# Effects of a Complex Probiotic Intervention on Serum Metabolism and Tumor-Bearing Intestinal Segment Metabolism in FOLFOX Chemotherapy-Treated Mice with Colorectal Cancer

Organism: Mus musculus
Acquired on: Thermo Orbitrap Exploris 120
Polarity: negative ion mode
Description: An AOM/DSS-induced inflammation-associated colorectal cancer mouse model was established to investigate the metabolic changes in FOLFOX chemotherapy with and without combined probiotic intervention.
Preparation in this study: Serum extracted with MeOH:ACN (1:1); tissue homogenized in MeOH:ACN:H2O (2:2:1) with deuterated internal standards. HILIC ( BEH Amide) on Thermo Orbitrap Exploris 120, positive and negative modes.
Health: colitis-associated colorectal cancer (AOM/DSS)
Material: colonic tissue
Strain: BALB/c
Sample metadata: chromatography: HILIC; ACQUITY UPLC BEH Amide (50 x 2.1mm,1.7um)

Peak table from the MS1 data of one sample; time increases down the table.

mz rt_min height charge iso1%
204.063 2.46 2.2e5 - -
388.085 2.46 2.1e5 - -
240.046 2.46 1.8e5 - -
147.045 2.47 1.4e6 1 11
585.302 2.47 9.7e5 - -
327.092 2.47 8.2e5 - -
469.143 2.47 7.0e5 - -
383.034 2.47 5.8e5 - -
249.048 2.47 4.5e5 - -
351.131 2.47 4.4e5 - -
485.117 2.47 4.1e5 - -
411.139 2.47 3.2e5 - -
281.113 2.47 2.4e5 - -
427.118 2.47 2.1e5 - -
309.057 2.47 2.0e5 - -
427.170 2.47 1.7e5 - -
356.170 2.47 1.5e5 - -
583.323 2.48 1.9e6 1 28
601.150 2.48 1.6e6 1 24
364.086 2.48 1.5e6 - -
253.216 2.48 1.2e6 - -
380.060 2.48 9.0e5 - -
367.060 2.48 8.8e5 - -
587.156 2.48 6.5e5 - -
447.162 2.48 6.2e5 - -
625.195 2.48 4.3e5 - -
146.045 2.48 4.1e5 - -
318.060 2.48 3.3e5 - -
389.289 2.48 2.4e5 - -
462.062 2.48 2.4e5 - -
470.199 2.48 1.9e5 - -
302.096 2.48 1.8e5 - -
719.177 2.49 1.2e6 1 30
458.067 2.49 4.9e5 - -
474.042 2.49 3.1e5 - -
172.061 2.49 2.6e5 - -
259.012 2.50 1.6e6 - -
267.025 2.50 1.2e6 1 18
195.044 2.50 7.3e5 - -
429.061 2.50 4.4e5 1 23
289.078 2.50 3.5e5 - -
317.147 2.50 2.8e5 - -
199.037 2.50 2.7e5 - -
325.113 2.50 2.3e5 - -
307.263 2.50 2.1e5 - -
333.121 2.50 2.0e5 - -
155.046 2.50 1.9e5 - -
377.155 2.50 1.9e5 - -
252.920 2.50 1.8e5 - -
419.255 2.50 1.7e5 - -
286.049 2.50 1.6e5 - -
615.334 2.50 1.5e5 - -
336.061 2.52 2.1e6 1 8
236.004 2.52 2.1e6 1 8
557.307 2.52 2.0e6 1 27
273.065 2.52 1.8e6 1 9
416.095 2.52 1.4e6 1 15
293.175 2.52 1.1e6 1 18
305.055 2.52 1.1e6 - -
237.972 2.52 1.0e6 - -
221.092 2.52 1.0e6 - -
321.050 2.52 9.8e5 - -
266.041 2.52 8.9e5 1 12
288.075 2.52 8.7e5 - -
345.021 2.52 8.6e5 - -
328.979 2.52 8.0e5 - -
368.050 2.52 7.8e5 - -
393.239 2.52 7.8e5 1 23
261.054 2.52 7.8e5 - -
283.163 2.52 6.1e5 - -
228.063 2.52 6.0e5 - -
299.137 2.52 5.7e5 - -
226.082 2.52 5.4e5 - -
599.498 2.52 5.3e5 1 41
292.129 2.52 5.0e5 - -
343.171 2.52 4.9e5 - -
344.953 2.52 4.8e5 - -
285.084 2.52 4.7e5 - -
227.066 2.52 4.7e5 - -
360.047 2.52 4.7e5 - -
379.066 2.52 4.5e5 - -
359.148 2.52 3.8e5 - -
276.065 2.52 3.7e5 - -
459.056 2.52 3.4e5 - -
158.048 2.52 3.4e5 - -
131.084 2.52 3.4e5 - -
374.084 2.52 3.2e5 - -
306.998 2.52 3.2e5 - -
289.103 2.52 2.9e5 - -
371.050 2.52 2.8e5 - -
301.059 2.52 2.8e5 - -
226.074 2.52 2.4e5 - -
145.014 2.52 2.4e5 - -
427.068 2.52 2.3e5 - -
87.045 2.52 2.2e5 - -
325.062 2.52 2.2e5 - -
175.097 2.52 2.2e5 - -
213.051 2.52 2.2e5 - -
212.067 2.52 2.1e5 - -
161.008 2.52 2.0e5 - -
185.012 2.52 2.0e5 - -
482.090 2.52 1.9e5 - -
280.114 2.52 1.9e5 - -
508.154 2.52 1.9e5 - -
612.070 2.52 1.8e5 - -
258.046 2.52 1.7e5 - -
596.524 2.52 1.7e5 - -
194.045 2.52 1.7e5 - -
241.216 2.52 1.6e5 - -
112.040 2.52 1.5e5 - -
325.200 2.52 1.5e5 - -
246.977 2.52 1.5e5 - -
432.090 2.52 1.5e5 - -
382.057 2.52 1.5e5 - -
308.054 2.53 5.5e5 - -
234.998 2.53 4.4e5 - -
219.080 2.53 4.2e5 - -
205.065 2.53 3.4e5 - -
158.082 2.53 2.7e5 - -
215.108 2.53 2.7e5 - -
167.020 2.53 2.6e5 - -
318.112 2.53 2.5e5 - -
85.029 2.53 2.3e5 - -
288.059 2.53 2.0e5 - -
413.122 2.53 1.7e5 - -
250.972 2.53 1.6e5 - -
150.022 2.54 8.0e5 - -
254.079 2.54 8.0e5 - -
318.027 2.54 7.7e5 - -
280.235 2.54 7.5e5 - -
321.079 2.54 5.6e5 - -
428.250 2.54 4.5e5 - -
219.100 2.54 3.1e5 - -
367.211 2.54 3.0e5 - -
364.122 2.54 2.8e5 - -
269.248 2.54 2.1e5 - -
275.117 2.54 1.8e5 - -
234.986 2.54 1.6e5 - -
291.094 2.54 1.5e5 - -
305.247 2.55 8.0e5 - -
410.129 2.55 7.7e5 - -
303.080 2.55 7.1e5 - -
300.105 2.55 6.6e5 - -
244.099 2.55 4.8e5 - -
369.132 2.55 4.7e5 - -
146.082 2.55 2.6e5 - -
370.077 2.55 1.6e5 - -
392.118 2.56 1.1e6 - -
439.192 2.56 1.1e6 - -
481.202 2.56 6.8e5 - -
162.022 2.56 4.4e5 - -
409.144 2.56 3.8e5 - -
436.228 2.56 3.2e5 - -
346.160 2.56 1.6e5 - -
385.160 2.57 1.3e6 - -
103.003 2.57 1.1e6 - -
278.114 2.57 8.7e5 1 15
144.030 2.57 8.7e5 - -
275.033 2.57 6.9e5 - -
126.019 2.57 6.2e5 - -
247.165 2.57 4.8e5 - -
102.056 2.57 3.6e5 - -
299.185 2.57 2.0e5 - -
163.024 2.57 1.6e5 - -
185.056 2.57 1.6e5 - -
256.235 2.58 1.0e6 - -
344.134 2.58 7.7e5 - -
133.050 2.58 6.7e5 - -
427.170 2.58 5.8e5 1 45
338.087 2.58 3.9e5 - -
421.271 2.58 3.1e5 1 25
131.034 2.58 2.5e5 - -
128.071 2.58 1.6e5 - -
445.203 2.58 1.5e5 - -
155.020 2.59 1.5e6 1 5
119.034 2.59 6.9e5 - -
353.192 2.59 6.7e5 1 38
296.226 2.59 3.6e5 - -
159.029 2.59 3.2e5 - -
174.067 2.59 3.1e5 - -
363.191 2.59 2.2e5 - -
366.202 2.59 1.8e5 - -
244.082 2.60 2.1e6 1 12
179.055 2.60 1.6e6 1 7
393.186 2.60 1.6e6 1 16
262.092 2.60 1.6e6 1 12
189.066 2.60 1.6e6 1 10
308.134 2.60 1.4e6 1 12
351.176 2.60 1.3e6 1 18
208.118 2.60 1.0e6 1 8
323.217 2.60 9.4e5 - -
304.103 2.60 8.2e5 1 15
398.264 2.60 7.9e5 1 26
327.191 2.60 7.1e5 1 13
188.082 2.60 6.3e5 - -
190.035 2.60 6.3e5 - -
177.040 2.60 6.2e5 - -
321.129 2.60 5.4e5 - -
209.066 2.60 4.7e5 - -
367.299 2.60 4.2e5 - -
